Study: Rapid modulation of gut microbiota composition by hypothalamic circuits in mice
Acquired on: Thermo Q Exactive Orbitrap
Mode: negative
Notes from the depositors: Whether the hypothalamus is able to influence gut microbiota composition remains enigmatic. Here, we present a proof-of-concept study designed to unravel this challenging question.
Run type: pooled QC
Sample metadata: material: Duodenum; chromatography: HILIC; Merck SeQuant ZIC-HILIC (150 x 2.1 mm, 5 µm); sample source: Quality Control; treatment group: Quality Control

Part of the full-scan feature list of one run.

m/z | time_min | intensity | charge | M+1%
413.2406 | 8.83 | 2.9e5 | - | -
429.2354 | 8.83 | 2.4e5 | - | -
443.2510 | 8.83 | 2.1e5 | - | -
395.1881 | 8.83 | 1.1e5 | - | -
381.1725 | 8.83 | 1.1e5 | - | -
244.1190 | 8.83 | 1.1e5 | - | -
242.0785 | 8.83 | 9.6e4 | - | -
506.2745 | 8.83 | 5.5e4 | - | -
94.0121 | 8.83 | 4.7e4 | - | -
452.2087 | 8.88 | 6.5e5 | 1 | 25
145.0154 | 8.88 | 4.4e5 | - | -
393.1908 | 8.88 | 4.2e5 | - | -
211.0020 | 8.88 | 3.8e5 | - | -
271.0852 | 8.88 | 3.4e5 | - | -
227.0776 | 8.88 | 3.1e5 | - | -
498.2919 | 8.88 | 2.6e5 | 1 | 27
348.1601 | 8.88 | 2.5e5 | - | -
425.1631 | 8.88 | 2.4e5 | - | -
244.0673 | 8.88 | 2.1e5 | - | -
174.0466 | 8.88 | 2.1e5 | - | -
508.2540 | 8.88 | 1.7e5 | - | -
228.0106 | 8.88 | 1.7e5 | - | -
472.2776 | 8.88 | 1.5e5 | - | -
340.1103 | 8.88 | 1.4e5 | - | -
212.9991 | 8.88 | 1.3e5 | - | -
176.0436 | 8.88 | 1.3e5 | - | -
304.1334 | 8.88 | 1.2e5 | - | -
394.1753 | 8.88 | 1.1e5 | - | -
469.1887 | 8.88 | 6.7e4 | - | -
226.0127 | 8.88 | 6.0e4 | - | -
183.0051 | 8.88 | 4.8e4 | - | -
528.3026 | 8.88 | 4.3e4 | - | -
423.2014 | 8.93 | 6.0e5 | - | -
245.9842 | 8.93 | 4.1e5 | - | -
266.0876 | 8.93 | 2.4e5 | - | -
389.1863 | 8.93 | 2.3e5 | - | -
245.0069 | 8.93 | 2.2e5 | - | -
210.9838 | 8.93 | 1.6e5 | - | -
473.2613 | 8.93 | 1.2e5 | - | -
194.0135 | 8.93 | 9.0e4 | - | -
657.3252 | 8.93 | 7.6e4 | - | -
204.0307 | 8.93 | 7.0e4 | - | -
312.0948 | 8.93 | 6.0e4 | - | -
566.3471 | 8.99 | 6.7e5 | 1 | 22
792.5334 | 8.99 | 3.6e4 | - | -
267.1114 | 9.04 | 6.4e5 | - | -
558.2964 | 9.04 | 2.1e5 | - | -
108.9209 | 9.04 | 1.1e5 | - | -
320.1381 | 9.04 | 6.2e4 | - | -
428.2516 | 9.10 | 2.9e5 | - | -
467.2274 | 9.10 | 2.8e5 | - | -
431.2513 | 9.10 | 2.4e5 | - | -
515.2872 | 9.10 | 1.8e5 | - | -
552.2845 | 9.10 | 1.7e5 | - | -
464.2277 | 9.10 | 1.5e5 | - | -
386.1336 | 9.10 | 1.5e5 | - | -
381.2141 | 9.10 | 1.2e5 | - | -
458.2616 | 9.10 | 1.1e5 | - | -
469.2244 | 9.10 | 1.1e5 | - | -
328.1879 | 9.10 | 1.0e5 | - | -
411.1474 | 9.10 | 5.9e4 | - | -
348.1601 | 9.16 | 5.6e5 | - | -
181.0727 | 9.16 | 5.1e5 | - | -
384.1367 | 9.16 | 4.8e5 | - | -
154.0588 | 9.16 | 4.7e5 | - | -
272.1612 | 9.16 | 4.3e5 | - | -
301.0961 | 9.16 | 4.2e5 | - | -
308.1381 | 9.16 | 3.8e5 | - | -
484.2776 | 9.16 | 2.9e5 | - | -
132.9556 | 9.16 | 2.9e5 | - | -
192.0345 | 9.16 | 2.7e5 | - | -
338.1488 | 9.16 | 2.6e5 | - | -
288.9751 | 9.16 | 2.4e5 | - | -
185.0230 | 9.16 | 2.0e5 | - | -
200.9554 | 9.16 | 2.0e5 | - | -
310.1352 | 9.16 | 1.6e5 | - | -
155.8668 | 9.16 | 1.1e5 | - | -
80.9945 | 9.16 | 9.3e4 | - | -
350.1095 | 9.16 | 7.7e4 | - | -
174.0419 | 9.16 | 4.9e4 | - | -
74.9404 | 9.21 | 5.5e5 | - | -
106.9239 | 9.21 | 4.8e5 | - | -
303.9794 | 9.21 | 4.5e5 | - | -
309.1125 | 9.21 | 4.4e5 | - | -
275.0536 | 9.21 | 3.1e5 | - | -
299.9853 | 9.21 | 2.9e5 | - | -
354.9860 | 9.21 | 2.5e5 | - | -
92.9287 | 9.21 | 2.3e5 | - | -
82.9696 | 9.21 | 1.8e5 | - | -
153.8698 | 9.21 | 1.7e5 | - | -
82.9748 | 9.21 | 1.5e5 | - | -
80.9557 | 9.21 | 1.4e5 | - | -
284.1613 | 9.21 | 9.1e4 | - | -
80.9727 | 9.26 | 4.9e5 | - | -
80.9778 | 9.26 | 4.1e5 | - | -
80.9657 | 9.26 | 3.4e5 | - | -
82.9794 | 9.26 | 3.4e5 | - | -
134.8959 | 9.26 | 2.6e5 | - | -
82.9701 | 9.26 | 2.1e5 | - | -
80.9722 | 9.26 | 1.7e5 | - | -
94.9259 | 9.26 | 1.4e5 | - | -
80.9794 | 9.26 | 1.3e5 | - | -
202.9526 | 9.26 | 8.1e4 | - | -
113.0257 | 9.32 | 5.6e5 | - | -
143.0361 | 9.32 | 5.5e5 | - | -
217.0193 | 9.32 | 2.7e5 | - | -
90.9811 | 9.32 | 2.5e5 | - | -
162.8328 | 9.32 | 2.0e5 | - | -
205.0359 | 9.32 | 1.3e5 | - | -
91.9909 | 9.32 | 1.2e5 | - | -
125.8740 | 9.32 | 9.3e4 | - | -
530.2815 | 9.32 | 9.0e4 | - | -
745.1748 | 9.32 | 8.9e4 | - | -
172.8432 | 9.32 | 6.1e4 | - | -
175.0732 | 9.32 | 5.6e4 | - | -
127.8709 | 9.32 | 5.1e4 | - | -
71.0139 | 9.37 | 6.0e5 | - | -
201.8028 | 9.37 | 5.3e5 | - | -
354.1614 | 9.37 | 3.3e5 | - | -
317.0646 | 9.37 | 2.8e5 | - | -
208.9864 | 9.37 | 2.4e5 | - | -
162.8337 | 9.37 | 2.2e5 | - | -
160.8365 | 9.37 | 2.0e5 | - | -
135.9721 | 9.37 | 1.8e5 | - | -
66.0097 | 9.37 | 1.7e5 | - | -
88.9886 | 9.37 | 1.4e5 | - | -
295.1063 | 9.37 | 1.3e5 | - | -
168.9822 | 9.37 | 1.3e5 | - | -
399.2252 | 9.37 | 1.2e5 | - | -
355.1989 | 9.37 | 1.2e5 | - | -
194.9891 | 9.37 | 1.0e5 | - | -
319.0614 | 9.37 | 9.3e4 | - | -
96.9705 | 9.37 | 9.0e4 | - | -
500.2720 | 9.37 | 7.5e4 | - | -
134.8663 | 9.42 | 6.8e5 | - | -
302.1720 | 9.42 | 6.2e5 | - | -
338.1488 | 9.42 | 6.0e5 | - | -
209.0672 | 9.42 | 5.1e5 | - | -
258.1092 | 9.42 | 4.1e5 | - | -
423.2014 | 9.42 | 2.9e5 | - | -
154.9997 | 9.42 | 2.6e5 | - | -
193.8162 | 9.42 | 2.6e5 | - | -
83.0256 | 9.42 | 2.6e5 | - | -
256.8219 | 9.42 | 2.4e5 | - | -
258.8186 | 9.42 | 2.4e5 | - | -
223.9005 | 9.42 | 2.3e5 | - | -
340.1460 | 9.42 | 2.2e5 | - | -
219.8458 | 9.42 | 2.1e5 | - | -
253.8267 | 9.42 | 2.1e5 | - | -
453.2118 | 9.42 | 1.9e5 | - | -
207.8373 | 9.42 | 1.6e5 | - | -
261.8127 | 9.42 | 1.4e5 | - | -
99.0095 | 9.42 | 1.4e5 | - | -
205.8403 | 9.42 | 1.3e5 | - | -
72.9933 | 9.42 | 8.5e4 | - | -
180.9006 | 9.42 | 7.7e4 | - | -
177.9140 | 9.42 | 7.2e4 | - | -
111.0101 | 9.42 | 7.2e4 | - | -
138.8613 | 9.42 | 6.8e4 | - | -
327.0936 | 9.42 | 6.2e4 | - | -
162.7849 | 9.42 | 5.6e4 | - | -
84.9436 | 9.42 | 5.3e4 | - | -
106.0238 | 9.42 | 4.9e4 | - | -
166.0156 | 9.42 | 4.3e4 | - | -
411.1473 | 9.48 | 7.0e5 | - | -
432.1923 | 9.48 | 4.1e5 | - | -
272.0620 | 9.48 | 3.5e5 | - | -
223.0860 | 9.48 | 3.2e5 | - | -
136.8644 | 9.48 | 3.1e5 | - | -
387.2249 | 9.48 | 2.2e5 | - | -
302.0550 | 9.48 | 2.1e5 | - | -
459.2456 | 9.48 | 2.0e5 | - | -
191.8560 | 9.48 | 2.0e5 | - | -
257.0698 | 9.48 | 1.7e5 | - | -
361.0908 | 9.48 | 1.6e5 | - | -
221.8430 | 9.48 | 1.4e5 | - | -
138.9719 | 9.48 | 1.3e5 | - | -
90.9942 | 9.48 | 1.2e5 | - | -
441.1586 | 9.48 | 1.1e5 | - | -
92.0107 | 9.48 | 9.5e4 | - | -
159.0674 | 9.48 | 8.6e4 | - | -
222.9033 | 9.48 | 7.1e4 | - | -
480.2222 | 9.48 | 6.7e4 | - | -
170.8343 | 9.48 | 6.3e4 | - | -
118.9053 | 9.48 | 5.9e4 | - | -
144.0677 | 9.48 | 5.1e4 | - | -
210.9697 | 9.48 | 4.7e4 | - | -
135.0327 | 9.53 | 4.6e5 | 1 | 9
291.0661 | 9.53 | 3.1e5 | - | -
299.0982 | 9.53 | 3.0e5 | - | -
415.2195 | 9.53 | 2.5e5 | - | -
454.2667 | 9.53 | 1.9e5 | - | -
84.9912 | 9.53 | 1.2e5 | - | -
161.8768 | 9.53 | 1.1e5 | - | -
143.8662 | 9.53 | 7.0e4 | - | -
194.1040 | 9.53 | 6.1e4 | - | -
516.2662 | 9.53 | 5.5e4 | - | -
237.0375 | 9.59 | 6.3e5 | - | -
293.1140 | 9.59 | 5.8e5 | - | -
147.0310 | 9.59 | 1.9e5 | - | -
133.0099 | 9.59 | 1.5e5 | - | -
172.8689 | 9.59 | 9.3e4 | - | -
236.0052 | 9.59 | 6.5e4 | - | -
117.0571 | 9.59 | 5.9e4 | - | -
138.0320 | 9.59 | 5.8e4 | - | -
109.0420 | 9.59 | 4.1e4 | - | -
171.0672 | 9.59 | 3.9e4 | - | -
385.2094 | 9.64 | 7.0e5 | - | -
68.9958 | 9.64 | 6.1e5 | - | -
245.1142 | 9.64 | 5.7e5 | - | -
172.9588 | 9.64 | 4.7e5 | - | -
86.0001 | 9.64 | 4.6e5 | - | -
316.1515 | 9.64 | 4.4e5 | - | -
235.9539 | 9.64 | 4.0e5 | - | -
290.1177 | 9.64 | 3.4e5 | - | -
320.1288 | 9.64 | 3.1e5 | - | -
403.2200 | 9.64 | 2.8e5 | - | -
444.2461 | 9.64 | 2.6e5 | - | -
642.3481 | 9.64 | 2.5e5 | - | -
178.9782 | 9.64 | 2.3e5 | - | -
209.9347 | 9.64 | 2.1e5 | - | -
113.9902 | 9.64 | 1.7e5 | - | -
344.1831 | 9.64 | 1.7e5 | - | -
144.9929 | 9.64 | 1.7e5 | - | -
122.0869 | 9.64 | 1.5e5 | - | -
170.8718 | 9.64 | 1.2e5 | - | -
450.2120 | 9.64 | 1.1e5 | - | -
142.9829 | 9.64 | 1.1e5 | - | -
361.1554 | 9.64 | 9.8e4 | - | -
107.9951 | 9.64 | 7.8e4 | - | -
82.9465 | 9.64 | 7.5e4 | - | -
84.0096 | 9.64 | 7.4e4 | - | -
501.2671 | 9.64 | 6.3e4 | - | -
102.0205 | 9.64 | 5.2e4 | - | -
226.0127 | 9.64 | 5.1e4 | - | -
150.0241 | 9.69 | 6.5e5 | - | -
248.9218 | 9.69 | 2.6e5 | - | -
294.1231 | 9.69 | 2.3e5 | - | -
314.1722 | 9.69 | 2.2e5 | - | -
370.1212 | 9.69 | 2.0e5 | - | -
512.2685 | 9.69 | 2.0e5 | - | -
169.0516 | 9.69 | 1.7e5 | - | -
162.9836 | 9.69 | 1.4e5 | - | -
182.9810 | 9.69 | 1.4e5 | - | -
393.1906 | 9.69 | 1.2e5 | - | -
255.0575 | 9.69 | 1.2e5 | - | -
138.0208 | 9.69 | 8.0e4 | - | -
297.6148 | 9.69 | 7.1e4 | - | -
124.0164 | 9.69 | 5.7e4 | - | -
100.0048 | 9.69 | 5.0e4 | - | -
94.0054 | 9.69 | 4.9e4 | - | -
213.0184 | 9.69 | 4.4e4 | - | -
183.0554 | 9.69 | 3.5e4 | - | -
219.0813 | 9.75 | 5.2e5 | 1 | 11
334.1443 | 9.75 | 4.3e5 | - | -
253.0961 | 9.75 | 4.1e5 | - | -
395.1703 | 9.75 | 2.8e5 | - | -
357.2144 | 9.75 | 2.6e5 | - | -
463.1864 | 9.75 | 2.3e5 | - | -
488.2721 | 9.75 | 2.2e5 | - | -
190.9294 | 9.75 | 2.1e5 | - | -
470.2616 | 9.75 | 2.0e5 | - | -
359.1937 | 9.75 | 2.0e5 | - | -
185.8665 | 9.75 | 1.3e5 | - | -
456.2462 | 9.75 | 1.1e5 | - | -
255.0933 | 9.75 | 1.0e5 | - | -
280.1149 | 9.75 | 1.0e5 | - | -
159.9730 | 9.75 | 9.7e4 | - | -
543.2780 | 9.75 | 5.4e4 | - | -
126.9063 | 9.75 | 4.7e4 | - | -
330.1671 | 9.80 | 4.6e5 | 1 | 15
545.2927 | 9.80 | 3.1e5 | - | -
368.1597 | 9.80 | 1.5e5 | - | -
313.0534 | 9.80 | 1.3e5 | - | -
474.2570 | 9.80 | 1.1e5 | - | -
131.0362 | 9.86 | 5.9e5 | - | -
293.0488 | 9.86 | 3.2e5 | - | -
324.1333 | 9.86 | 2.8e5 | - | -
585.2890 | 9.86 | 2.4e5 | - | -
292.1300 | 9.86 | 2.4e5 | - | -
341.1832 | 9.86 | 2.0e5 | - | -
269.0874 | 9.86 | 2.0e5 | - | -
445.2306 | 9.86 | 1.8e5 | - | -
125.0258 | 9.86 | 1.4e5 | - | -
85.0300 | 9.86 | 1.4e5 | - | -
96.0099 | 9.86 | 1.3e5 | - | -
304.1299 | 9.86 | 9.8e4 | - | -
529.2978 | 9.86 | 7.9e4 | - | -
150.9926 | 9.86 | 4.3e4 | - | -
182.9233 | 9.86 | 3.4e4 | - | -
149.0465 | 9.91 | 5.5e5 | - | -
226.0724 | 9.91 | 5.1e5 | - | -
329.1832 | 9.91 | 4.8e5 | - | -
514.2837 | 9.91 | 4.1e5 | - | -
215.0249 | 9.91 | 4.0e5 | - | -
332.1827 | 9.91 | 3.8e5 | - | -
80.9778 | 9.91 | 3.7e5 | - | -
82.9795 | 9.91 | 2.7e5 | - | -
370.1577 | 9.91 | 2.7e5 | - | -
401.2046 | 9.91 | 2.6e5 | - | -
185.0230 | 9.91 | 2.5e5 | - | -
200.9555 | 9.91 | 2.5e5 | - | -
83.9757 | 9.91 | 2.3e5 | - | -
387.1888 | 9.91 | 1.6e5 | - | -
417.2353 | 9.91 | 1.5e5 | - | -
145.0518 | 9.91 | 1.4e5 | - | -
197.0229 | 9.91 | 1.3e5 | - | -
165.0420 | 9.91 | 1.2e5 | - | -
73.0296 | 9.91 | 1.1e5 | - | -
158.0833 | 9.91 | 1.1e5 | - | -
285.0826 | 9.91 | 1.0e5 | - | -
150.0363 | 9.91 | 8.3e4 | - | -
63.9925 | 9.91 | 7.3e4 | - | -
486.2564 | 9.91 | 6.4e4 | - | -
499.2892 | 9.91 | 6.0e4 | - | -
173.0829 | 9.91 | 4.5e4 | - | -
462.2026 | 9.91 | 4.0e4 | - | -
195.0517 | 9.96 | 6.0e5 | - | -
386.2043 | 9.96 | 4.5e5 | - | -
365.1596 | 9.96 | 2.3e5 | - | -
412.2203 | 9.96 | 2.1e5 | - | -
391.1658 | 9.96 | 2.0e5 | - | -
358.1176 | 9.96 | 1.4e5 | - | -
125.0005 | 9.96 | 1.3e5 | - | -
430.2310 | 9.96 | 1.3e5 | - | -
326.1304 | 9.96 | 1.2e5 | - | -
223.0465 | 9.96 | 9.7e4 | - | -
141.9868 | 9.96 | 7.0e4 | - | -
92.0107 | 9.96 | 6.7e4 | - | -
122.9769 | 9.96 | 6.4e4 | - | -
62.9854 | 9.96 | 4.3e4 | - | -
133.0208 | 10.02 | 1.8e5 | - | -
84.9436 | 10.02 | 4.0e4 | - | -
245.1143 | 10.07 | 7.0e5 | - | -
154.0466 | 10.07 | 5.4e5 | - | -
91.0274 | 10.07 | 3.7e5 | - | -
409.1859 | 10.07 | 2.7e5 | - | -
296.9814 | 10.07 | 2.5e5 | - | -
390.8703 | 10.07 | 2.4e5 | 1 | 27
179.0681 | 10.07 | 1.7e5 | - | -
273.0200 | 10.07 | 1.7e5 | - | -
197.0674 | 10.07 | 1.5e5 | - | -
317.0101 | 10.07 | 1.5e5 | - | -
187.0984 | 10.07 | 7.7e4 | - | -
134.0009 | 10.07 | 7.2e4 | - | -
132.0314 | 10.07 | 5.2e4 | - | -
312.9288 | 10.07 | 5.0e4 | - | -
249.0913 | 10.12 | 3.8e5 | - | -
239.0775 | 10.12 | 2.1e5 | - | -
133.0103 | 10.12 | 2.0e5 | - | -
137.1057 | 10.12 | 1.6e5 | - | -
103.0048 | 10.12 | 1.0e5 | - | -
471.2571 | 10.12 | 9.9e4 | - | -
172.0989 | 10.12 | 9.0e4 | - | -
408.8809 | 10.12 | 8.2e4 | - | -
460.2410 | 10.12 | 6.4e4 | - | -
159.8797 | 10.12 | 6.3e4 | - | -
114.0209 | 10.12 | 5.2e4 | - | -
127.0050 | 10.12 | 4.2e4 | - | -
143.9532 | 10.12 | 4.0e4 | - | -
487.2519 | 10.17 | 6.2e5 | - | -
351.1439 | 10.17 | 5.5e5 | 1 | 30
209.0672 | 10.17 | 5.2e5 | - | -
400.2204 | 10.17 | 1.8e5 | - | -
403.2201 | 10.17 | 1.6e5 | - | -
439.1971 | 10.17 | 1.5e5 | - | -
157.9773 | 10.17 | 1.2e5 | - | -
472.2406 | 10.17 | 1.0e5 | - | -
360.1778 | 10.17 | 9.6e4 | - | -
442.2308 | 10.17 | 5.3e4 | - | -
431.2150 | 10.17 | 5.2e4 | - | -
183.0052 | 10.17 | 4.9e4 | - | -
360.0717 | 10.23 | 6.1e5 | - | -
244.1304 | 10.23 | 3.8e5 | - | -
249.9423 | 10.23 | 3.8e5 | - | -
233.9303 | 10.23 | 3.7e5 | - | -
164.9873 | 10.23 | 3.3e5 | - | -
146.0470 | 10.23 | 2.1e5 | - | -
345.1782 | 10.23 | 2.0e5 | - | -
405.1449 | 10.23 | 2.0e5 | - | -
151.0623 | 10.23 | 1.2e5 | - | -
280.1071 | 10.23 | 9.4e4 | - | -
435.1902 | 10.23 | 8.4e4 | - | -
381.1545 | 10.23 | 7.3e4 | - | -
356.1051 | 10.23 | 6.3e4 | - | -
142.9449 | 10.23 | 6.0e4 | - | -
174.0135 | 10.23 | 5.3e4 | - | -
158.9921 | 10.23 | 5.2e4 | - | -
227.0776 | 10.23 | 3.9e4 | - | -
159.0787 | 10.23 | 3.3e4 | - | -
502.2510 | 10.23 | 3.3e4 | - | -
287.0519 | 10.28 | 7.2e5 | - | -
189.8589 | 10.28 | 5.0e5 | - | -
256.0285 | 10.28 | 4.6e5 | - | -
174.0569 | 10.28 | 3.7e5 | - | -
228.9990 | 10.28 | 1.8e5 | - | -
188.9427 | 10.28 | 1.5e5 | - | -
161.8768 | 10.28 | 5.1e4 | - | -
128.9343 | 10.33 | 6.6e5 | 1 | 17
135.0322 | 10.33 | 5.6e5 | 1 | 8
